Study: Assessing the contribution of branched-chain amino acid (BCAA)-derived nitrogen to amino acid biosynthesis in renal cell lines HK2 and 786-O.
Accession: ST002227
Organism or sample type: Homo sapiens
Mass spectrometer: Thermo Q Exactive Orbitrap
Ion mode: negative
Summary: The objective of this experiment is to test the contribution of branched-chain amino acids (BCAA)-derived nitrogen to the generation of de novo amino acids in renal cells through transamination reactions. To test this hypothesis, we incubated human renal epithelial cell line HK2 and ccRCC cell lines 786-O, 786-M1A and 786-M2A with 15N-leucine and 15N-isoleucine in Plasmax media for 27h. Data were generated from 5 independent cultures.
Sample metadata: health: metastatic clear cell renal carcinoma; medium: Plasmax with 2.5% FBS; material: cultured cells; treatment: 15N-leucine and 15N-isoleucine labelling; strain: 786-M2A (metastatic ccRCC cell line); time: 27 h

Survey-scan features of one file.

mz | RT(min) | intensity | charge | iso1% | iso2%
359.072 | 9.53 | 7.1e4 | - | - | -
728.248 | 9.53 | 6.4e4 | - | - | -
343.062 | 9.53 | 5.9e4 | - | - | -
99.081 | 9.53 | 5.2e4 | - | - | -
397.197 | 9.53 | 5.1e4 | - | - | -
289.116 | 9.55 | 6.9e5 | - | - | -
155.059 | 9.55 | 4.7e5 | 1 | 9 | -
108.012 | 9.55 | 3.1e5 | - | - | -
297.046 | 9.55 | 2.3e5 | - | - | -
409.145 | 9.55 | 1.4e5 | - | - | -
471.146 | 9.55 | 1.0e5 | - | - | -
171.028 | 9.55 | 9.2e4 | - | - | -
310.101 | 9.55 | 8.6e4 | - | - | -
219.186 | 9.55 | 8.5e4 | - | - | -
261.131 | 9.55 | 7.0e4 | - | - | -
103.003 | 9.55 | 6.1e4 | - | - | -
110.072 | 9.57 | 3.2e5 | - | - | -
644.267 | 9.57 | 2.7e5 | 1 | 33 | -
219.003 | 9.57 | 2.7e5 | - | - | -
304.027 | 9.57 | 1.5e5 | - | - | -
240.143 | 9.57 | 1.3e5 | - | - | -
318.079 | 9.57 | 1.1e5 | - | - | -
136.051 | 9.57 | 1.1e5 | - | - | -
244.118 | 9.57 | 9.5e4 | - | - | -
172.142 | 9.57 | 9.0e4 | - | - | -
545.221 | 9.57 | 8.1e4 | - | - | -
309.170 | 9.57 | 6.4e4 | - | - | -
557.186 | 9.57 | 6.4e4 | - | - | -
317.111 | 9.57 | 5.9e4 | - | - | -
253.986 | 9.57 | 5.8e4 | - | - | -
242.079 | 9.59 | 6.4e5 | 1 | 8 | -
176.043 | 9.59 | 4.4e5 | - | - | -
411.164 | 9.59 | 3.7e5 | 1 | 22 | -
78.958 | 9.59 | 2.0e5 | - | - | -
258.037 | 9.59 | 1.3e5 | - | - | -
167.011 | 9.59 | 1.2e5 | - | - | -
295.101 | 9.59 | 1.1e5 | - | - | -
96.984 | 9.59 | 1.0e5 | - | - | -
226.963 | 9.59 | 1.0e5 | - | - | -
238.108 | 9.59 | 8.1e4 | - | - | -
154.047 | 9.59 | 6.8e4 | - | - | -
269.982 | 9.59 | 6.5e4 | - | - | -
227.128 | 9.59 | 6.4e4 | - | - | -
303.095 | 9.59 | 6.1e4 | - | - | -
294.068 | 9.59 | 5.1e4 | - | - | -
375.152 | 9.59 | 5.1e4 | - | - | -
121.029 | 9.61 | 7.9e5 | - | - | -
169.098 | 9.61 | 7.7e5 | 1 | 10 | -
331.113 | 9.61 | 5.4e5 | - | - | -
513.197 | 9.61 | 4.5e5 | 1 | 16 | -
575.197 | 9.61 | 3.9e5 | 1 | 23 | -
152.995 | 9.61 | 3.9e5 | - | - | -
213.016 | 9.61 | 2.8e5 | - | - | -
181.026 | 9.61 | 2.8e5 | - | - | -
207.003 | 9.61 | 2.3e5 | - | - | -
316.116 | 9.61 | 2.3e5 | - | - | -
254.988 | 9.61 | 2.2e5 | - | - | -
597.179 | 9.61 | 1.7e5 | - | - | -
292.071 | 9.61 | 1.4e5 | - | - | -
299.100 | 9.61 | 1.3e5 | - | - | -
442.124 | 9.61 | 1.1e5 | - | - | -
423.156 | 9.61 | 9.8e4 | - | - | -
79.526 | 9.61 | 9.6e4 | - | - | -
290.120 | 9.61 | 6.4e4 | - | - | -
133.087 | 9.61 | 6.4e4 | - | - | -
352.082 | 9.61 | 6.4e4 | - | - | -
346.039 | 9.61 | 5.3e4 | - | - | -
428.108 | 9.63 | 7.5e5 | 1 | 14 | -
230.019 | 9.63 | 6.6e5 | - | - | -
103.999 | 9.63 | 5.5e5 | - | - | -
340.077 | 9.63 | 3.9e5 | 1 | 17 | -
300.084 | 9.63 | 3.5e5 | 1 | 12 | -
360.068 | 9.63 | 2.7e5 | - | - | -
282.091 | 9.63 | 2.3e5 | - | - | -
125.000 | 9.63 | 2.0e5 | - | - | -
78.959 | 9.63 | 1.8e5 | - | - | -
205.159 | 9.63 | 1.5e5 | - | - | -
143.556 | 9.63 | 9.1e4 | - | - | -
321.103 | 9.63 | 8.8e4 | - | - | -
156.990 | 9.63 | 7.4e4 | - | - | -
659.179 | 9.63 | 6.4e4 | - | - | -
354.071 | 9.63 | 6.1e4 | - | - | -
281.095 | 9.63 | 6.1e4 | - | - | -
450.090 | 9.63 | 5.5e4 | - | - | -
90.971 | 9.65 | 5.9e5 | - | - | -
402.077 | 9.65 | 2.5e5 | - | - | -
193.034 | 9.65 | 2.2e5 | - | - | -
154.042 | 9.65 | 1.5e5 | - | - | -
171.012 | 9.65 | 1.2e5 | - | - | -
253.958 | 9.65 | 1.1e5 | - | - | -
236.977 | 9.65 | 1.0e5 | - | - | -
318.037 | 9.65 | 9.7e4 | - | - | -
154.072 | 9.65 | 7.3e4 | - | - | -
288.048 | 9.65 | 7.1e4 | - | - | -
311.098 | 9.65 | 5.2e4 | - | - | -
261.063 | 9.67 | 2.4e5 | - | - | -
154.069 | 9.67 | 2.4e5 | - | - | -
365.114 | 9.67 | 2.0e5 | - | - | -
154.086 | 9.67 | 1.7e5 | - | - | -
228.064 | 9.67 | 1.1e5 | - | - | -
153.071 | 9.67 | 6.1e4 | - | - | -
681.160 | 9.67 | 5.8e4 | - | - | -
125.900 | 9.69 | 7.0e5 | - | - | -
288.075 | 9.69 | 4.9e5 | 1 | 11 | -
114.056 | 9.69 | 3.4e5 | - | - | -
262.144 | 9.69 | 1.2e5 | - | - | -
171.030 | 9.69 | 6.3e4 | - | - | -
232.980 | 9.69 | 6.1e4 | - | - | -
110.008 | 9.69 | 5.5e4 | - | - | -
285.063 | 9.71 | 4.8e5 | 1 | 9 | -
466.166 | 9.71 | 1.1e5 | - | - | -
282.976 | 9.71 | 9.9e4 | - | - | -
329.026 | 9.71 | 9.4e4 | - | - | -
134.047 | 9.71 | 8.1e4 | - | - | -
86.024 | 9.71 | 7.4e4 | - | - | -
406.004 | 9.71 | 6.3e4 | - | - | -
281.977 | 9.74 | 8.8e5 | - | - | -
239.013 | 9.74 | 1.2e5 | - | - | -
420.117 | 9.74 | 9.2e4 | - | - | -
148.004 | 9.74 | 8.0e4 | - | - | -
255.008 | 9.74 | 7.1e4 | - | - | -
94.029 | 9.74 | 6.1e4 | - | - | -
166.022 | 9.74 | 5.3e4 | - | - | -
214.970 | 9.76 | 1.2e5 | - | - | -
94.993 | 9.76 | 1.1e5 | - | - | -
223.133 | 9.76 | 9.8e4 | - | - | -
424.059 | 9.76 | 6.0e4 | - | - | -
362.059 | 9.76 | 5.3e4 | - | - | -
76.970 | 9.78 | 3.3e5 | - | - | -
359.954 | 9.78 | 1.2e5 | - | - | -
283.973 | 9.78 | 8.9e4 | - | - | -
446.041 | 9.78 | 8.3e4 | - | - | -
93.019 | 9.78 | 7.0e4 | - | - | -
428.213 | 9.78 | 5.7e4 | - | - | -
103.999 | 9.80 | 5.4e5 | - | - | -
239.039 | 9.80 | 3.5e5 | 1 | 11 | -
297.972 | 9.80 | 1.4e5 | - | - | -
223.027 | 9.80 | 1.1e5 | - | - | -
217.057 | 9.80 | 6.6e4 | - | - | -
216.036 | 9.80 | 5.8e4 | - | - | -
196.053 | 9.82 | 7.0e4 | - | - | -
130.095 | 9.82 | 5.2e4 | - | - | -
375.949 | 9.82 | 5.1e4 | - | - | -
164.035 | 9.84 | 3.1e5 | - | - | -
208.984 | 9.84 | 1.2e5 | - | - | -
172.965 | 9.84 | 5.1e4 | - | - | -
173.957 | 9.86 | 7.0e5 | 1 | 16 | 4
95.980 | 9.86 | 5.1e5 | - | - | -
94.992 | 9.86 | 1.1e5 | - | - | -
374.093 | 9.86 | 6.6e4 | - | - | -
121.065 | 9.86 | 5.9e4 | - | - | -
170.996 | 9.88 | 5.7e5 | - | - | -
144.975 | 9.88 | 3.2e5 | - | - | -
146.965 | 9.88 | 2.4e5 | - | - | -
334.895 | 9.88 | 8.1e4 | - | - | -
242.051 | 9.90 | 7.9e4 | - | - | -
294.903 | 9.90 | 7.4e4 | - | - | -
116.928 | 9.92 | 7.4e5 | - | - | -
90.971 | 9.92 | 6.8e5 | - | - | -
78.919 | 9.92 | 1.5e5 | - | - | -
155.946 | 9.92 | 1.4e5 | - | - | -
210.931 | 9.92 | 1.1e5 | - | - | -
142.917 | 9.92 | 9.7e4 | - | - | -
287.051 | 9.92 | 6.4e4 | - | - | -
302.072 | 9.94 | 1.1e5 | - | - | -
222.914 | 9.94 | 6.8e4 | - | - | -
276.062 | 9.94 | 6.6e4 | - | - | -
394.145 | 9.94 | 6.3e4 | - | - | -
140.919 | 9.97 | 1.0e5 | - | - | -
219.141 | 9.97 | 6.6e4 | - | - | -
94.971 | 9.97 | 6.3e4 | - | - | -
325.124 | 9.99 | 2.6e5 | 1 | 10 | -
208.934 | 9.99 | 2.4e5 | - | - | -
145.054 | 9.99 | 1.9e5 | - | - | -
122.967 | 9.99 | 1.3e5 | - | - | -
275.053 | 9.99 | 8.2e4 | - | - | -
134.894 | 9.99 | 7.3e4 | - | - | -
457.166 | 9.99 | 5.7e4 | - | - | -
90.971 | 10.01 | 7.3e5 | - | - | -
113.035 | 10.01 | 2.1e5 | - | - | -
145.043 | 10.01 | 1.3e5 | - | - | -
239.076 | 10.01 | 1.2e5 | - | - | -
292.058 | 10.01 | 1.2e5 | - | - | -
300.130 | 10.01 | 6.1e4 | - | - | -
230.039 | 10.03 | 6.8e5 | - | - | -
129.092 | 10.03 | 4.8e5 | - | - | -
322.112 | 10.03 | 3.7e5 | 1 | 13 | -
385.145 | 10.03 | 2.9e5 | 1 | 19 | -
145.069 | 10.03 | 8.2e4 | - | - | -
463.040 | 10.03 | 7.5e4 | - | - | -
277.144 | 10.03 | 6.8e4 | - | - | -
402.164 | 10.03 | 6.0e4 | - | - | -
397.003 | 10.05 | 3.2e5 | - | - | -
98.024 | 10.05 | 2.4e5 | - | - | -
205.832 | 10.05 | 2.3e5 | - | - | -
403.554 | 10.05 | 1.9e5 | 2 | 47 | -
125.035 | 10.05 | 1.9e5 | - | - | -
229.043 | 10.05 | 1.9e5 | - | - | -
94.993 | 10.05 | 1.1e5 | - | - | -
397.068 | 10.05 | 8.4e4 | - | - | -
291.130 | 10.07 | 2.3e5 | - | - | -
335.094 | 10.07 | 1.8e5 | - | - | -
357.076 | 10.07 | 1.8e5 | - | - | -
101.072 | 10.07 | 1.3e5 | - | - | -
166.051 | 10.07 | 1.0e5 | - | - | -
503.145 | 10.07 | 9.0e4 | - | - | -
481.163 | 10.07 | 7.3e4 | - | - | -
94.983 | 10.07 | 6.6e4 | - | - | -
109.040 | 10.07 | 6.1e4 | - | - | -
525.126 | 10.07 | 5.5e4 | - | - | -
201.019 | 10.09 | 1.3e5 | - | - | -
107.025 | 10.09 | 1.2e5 | - | - | -
155.107 | 10.09 | 6.7e4 | - | - | -
277.114 | 10.09 | 5.4e4 | - | - | -
207.035 | 10.11 | 2.7e5 | - | - | -
145.043 | 10.11 | 1.4e5 | - | - | -
92.021 | 10.11 | 1.0e5 | - | - | -
145.080 | 10.11 | 8.4e4 | - | - | -
306.983 | 10.11 | 5.2e4 | - | - | -
299.096 | 10.13 | 7.5e5 | 1 | 10 | -
132.043 | 10.13 | 4.8e5 | - | - | -
305.010 | 10.13 | 3.8e5 | - | - | -
168.042 | 10.13 | 2.2e5 | - | - | -
128.054 | 10.13 | 1.0e5 | - | - | -
187.060 | 10.13 | 8.1e4 | - | - | -
145.051 | 10.13 | 7.6e4 | - | - | -
382.988 | 10.13 | 7.4e4 | - | - | -
398.003 | 10.13 | 5.8e4 | - | - | -
321.078 | 10.13 | 5.4e4 | - | - | -
145.071 | 10.13 | 5.3e4 | - | - | -
113.035 | 10.15 | 4.9e5 | 1 | 3 | -
114.019 | 10.15 | 4.0e5 | - | - | -
273.007 | 10.15 | 2.1e5 | - | - | -
94.993 | 10.15 | 1.1e5 | - | - | -
285.081 | 10.15 | 9.0e4 | - | - | -
145.082 | 10.15 | 8.2e4 | - | - | -
378.993 | 10.15 | 7.5e4 | - | - | -
264.160 | 10.15 | 7.1e4 | - | - | -
95.025 | 10.15 | 6.8e4 | - | - | -
306.008 | 10.15 | 5.3e4 | - | - | -
308.097 | 10.17 | 5.7e4 | - | - | -
300.093 | 10.17 | 5.1e4 | - | - | -
153.027 | 10.19 | 1.7e5 | - | - | -
171.847 | 10.19 | 1.0e5 | - | - | -
365.134 | 10.19 | 5.2e4 | - | - | -
203.834 | 10.22 | 2.2e5 | - | - | -
216.023 | 10.22 | 2.0e5 | - | - | -
249.054 | 10.22 | 1.2e5 | - | - | -
378.971 | 10.22 | 1.1e5 | - | - | -
207.829 | 10.22 | 9.3e4 | - | - | -
140.978 | 10.22 | 7.1e4 | - | - | -
258.991 | 10.22 | 5.4e4 | - | - | -
172.949 | 10.22 | 5.1e4 | - | - | -
173.045 | 10.24 | 6.7e4 | - | - | -
139.022 | 10.24 | 6.7e4 | - | - | -
178.815 | 10.26 | 1.9e5 | - | - | -
184.967 | 10.26 | 1.6e5 | - | - | -
225.795 | 10.26 | 9.7e4 | - | - | -
222.914 | 10.26 | 9.0e4 | - | - | -
192.911 | 10.26 | 8.3e4 | - | - | -
126.905 | 10.26 | 8.1e4 | - | - | -
418.964 | 10.26 | 6.9e4 | - | - | -
206.046 | 10.26 | 5.4e4 | - | - | -
403.193 | 10.26 | 5.3e4 | - | - | -
134.864 | 10.28 | 7.4e5 | - | - | -
208.934 | 10.28 | 6.2e5 | - | - | -
96.969 | 10.28 | 4.9e5 | - | - | -
146.965 | 10.28 | 4.8e5 | - | - | -
136.863 | 10.28 | 3.4e5 | - | - | -
286.911 | 10.28 | 3.1e5 | - | - | -
183.081 | 10.28 | 3.0e5 | - | - | -
210.931 | 10.28 | 2.3e5 | - | - | -
156.943 | 10.28 | 1.8e5 | - | - | -
80.917 | 10.28 | 1.7e5 | - | - | -
176.817 | 10.28 | 1.5e5 | - | - | -
166.957 | 10.28 | 9.6e4 | - | - | -
208.984 | 10.28 | 8.9e4 | - | - | -
196.902 | 10.28 | 7.3e4 | - | - | -
181.071 | 10.28 | 7.1e4 | - | - | -
162.959 | 10.30 | 2.2e5 | - | - | -
188.939 | 10.30 | 1.1e5 | - | - | -
180.812 | 10.30 | 1.1e5 | - | - | -
294.903 | 10.30 | 1.0e5 | - | - | -
143.915 | 10.30 | 8.6e4 | - | - | -
206.949 | 10.30 | 6.7e4 | - | - | -
94.983 | 10.30 | 6.6e4 | - | - | -
328.878 | 10.30 | 5.8e4 | - | - | -
90.971 | 10.32 | 8.2e5 | - | - | -
116.928 | 10.32 | 8.1e5 | - | - | -
99.045 | 10.32 | 3.7e5 | - | - | -
228.931 | 10.32 | 2.6e5 | - | - | -
234.921 | 10.32 | 1.5e5 | - | - | -
334.895 | 10.32 | 1.1e5 | - | - | -
117.928 | 10.32 | 9.7e4 | - | - | -
330.860 | 10.32 | 9.4e4 | - | - | -
262.906 | 10.32 | 6.5e4 | - | - | -
400.867 | 10.32 | 6.4e4 | - | - | -
222.764 | 10.32 | 6.4e4 | - | - | -
224.762 | 10.32 | 6.2e4 | - | - | -
173.957 | 10.34 | 7.2e5 | - | - | -
105.936 | 10.34 | 7.1e5 | - | - | -
195.905 | 10.34 | 2.6e5 | - | - | -
233.923 | 10.34 | 2.3e5 | - | - | -
310.901 | 10.34 | 2.2e5 | - | - | -
332.858 | 10.34 | 7.3e4 | - | - | -
370.868 | 10.34 | 6.0e4 | - | - | -
94.990 | 10.34 | 5.3e4 | - | - | -
272.882 | 10.36 | 4.3e5 | - | - | -
313.930 | 10.36 | 3.8e5 | - | - | -
107.934 | 10.36 | 3.7e5 | - | - | -
196.866 | 10.36 | 2.7e5 | - | - | -
254.881 | 10.36 | 1.6e5 | - | - | -
292.891 | 10.36 | 1.3e5 | - | - | -
117.055 | 10.36 | 1.1e5 | - | - | -
273.882 | 10.36 | 8.3e4 | - | - | -
412.987 | 10.36 | 6.4e4 | - | - | -
350.859 | 10.36 | 6.0e4 | - | - | -
104.035 | 10.38 | 8.4e5 | - | - | -
99.045 | 10.38 | 5.3e5 | - | - | -
235.953 | 10.38 | 4.0e5 | - | - | -
278.000 | 10.38 | 2.7e5 | - | - | -
252.883 | 10.38 | 2.0e5 | - | - | -
664.116 | 10.38 | 1.8e5 | 1 | 46 | -
372.021 | 10.38 | 1.8e5 | - | - | -
265.018 | 10.38 | 1.3e5 | - | - | -
335.010 | 10.38 | 1.2e5 | - | - | -
456.004 | 10.38 | 8.2e4 | - | - | -
192.033 | 10.38 | 7.3e4 | - | - | -
198.864 | 10.38 | 6.2e4 | - | - | -
350.039 | 10.40 | 3.0e5 | - | - | -
411.089 | 10.40 | 1.7e5 | - | - | -
321.130 | 10.40 | 9.1e4 | - | - | -
368.987 | 10.40 | 7.7e4 | - | - | -
184.061 | 10.40 | 7.2e4 | - | - | -
215.092 | 10.40 | 6.8e4 | - | - | -
260.023 | 10.40 | 6.5e4 | - | - | -
174.076 | 10.40 | 5.1e4 | - | - | -
679.104 | 10.42 | 1.9e5 | - | - | -
189.076 | 10.42 | 1.7e5 | - | - | -
239.059 | 10.42 | 1.3e5 | - | - | -
169.065 | 10.42 | 1.0e5 | - | - | -
366.004 | 10.42 | 8.3e4 | - | - | -
351.036 | 10.42 | 8.0e4 | - | - | -
175.060 | 10.42 | 6.1e4 | - | - | -
201.076 | 10.42 | 6.1e4 | - | - | -
129.032 | 10.45 | 8.8e5 | - | - | -
194.868 | 10.45 | 3.3e5 | - | - | -
114.936 | 10.45 | 2.7e5 | - | - | -
140.071 | 10.45 | 1.8e5 | - | - | -
321.007 | 10.45 | 1.8e5 | - | - | -
366.989 | 10.45 | 1.6e5 | - | - | -
116.934 | 10.45 | 1.5e5 | - | - | -
680.102 | 10.45 | 1.4e5 | - | - | -
347.052 | 10.45 | 7.9e4 | - | - | -
346.055 | 10.47 | 3.6e5 | - | - | -
657.123 | 10.47 | 3.1e5 | - | - | -
658.122 | 10.47 | 2.3e5 | 1 | 33 | -
80.011 | 10.47 | 2.1e5 | - | - | -
344.023 | 10.47 | 2.0e5 | - | - | -
273.092 | 10.47 | 1.7e5 | - | - | -
386.002 | 10.47 | 1.7e5 | - | - | -
329.062 | 10.47 | 1.4e5 | - | - | -
260.088 | 10.47 | 1.0e5 | - | - | -
305.932 | 10.47 | 8.6e4 | - | - | -
76.521 | 10.49 | 5.6e5 | - | - | -
129.038 | 10.49 | 5.0e5 | - | - | -
304.060 | 10.49 | 3.9e5 | - | - | -
146.024 | 10.49 | 3.0e5 | - | - | -
177.033 | 10.49 | 2.1e5 | - | - | -
387.999 | 10.49 | 1.7e5 | - | - | -
143.045 | 10.49 | 1.5e5 | - | - | -
129.540 | 10.49 | 1.3e5 | - | - | -
175.024 | 10.49 | 1.2e5 | - | - | -
149.060 | 10.49 | 9.8e4 | - | - | -
153.032 | 10.51 | 7.2e5 | - | - | -
406.000 | 10.51 | 4.3e5 | 1 | 30 | -
321.087 | 10.51 | 3.4e5 | - | - | -
254.078 | 10.51 | 2.1e5 | - | - | -
76.770 | 10.51 | 1.6e5 | - | - | -
519.074 | 10.51 | 1.2e5 | - | - | -
134.961 | 10.51 | 6.1e4 | - | - | -
87.054 | 10.51 | 6.0e4 | - | - | -
185.056 | 10.51 | 5.7e4 | - | - | -
329.053 | 10.53 | 8.2e5 | - | - | -
147.036 | 10.53 | 4.8e5 | - | - | -
288.065 | 10.53 | 4.8e5 | - | - | -
273.085 | 10.53 | 4.1e5 | - | - | -
76.970 | 10.53 | 3.3e5 | - | - | -
228.098 | 10.53 | 1.8e5 | - | - | -
366.042 | 10.53 | 1.4e5 | - | - | -
144.066 | 10.53 | 8.2e4 | - | - | -
160.007 | 10.53 | 7.7e4 | - | - | -
104.035 | 10.55 | 6.7e5 | - | - | -
306.099 | 10.55 | 5.7e5 | - | - | -
306.131 | 10.55 | 5.2e5 | - | - | -
305.044 | 10.55 | 5.0e5 | - | - | -
306.041 | 10.55 | 2.8e5 | - | - | -
262.086 | 10.55 | 2.6e5 | - | - | -
498.090 | 10.55 | 2.5e5 | - | - | -
94.038 | 10.55 | 2.0e5 | - | - | -
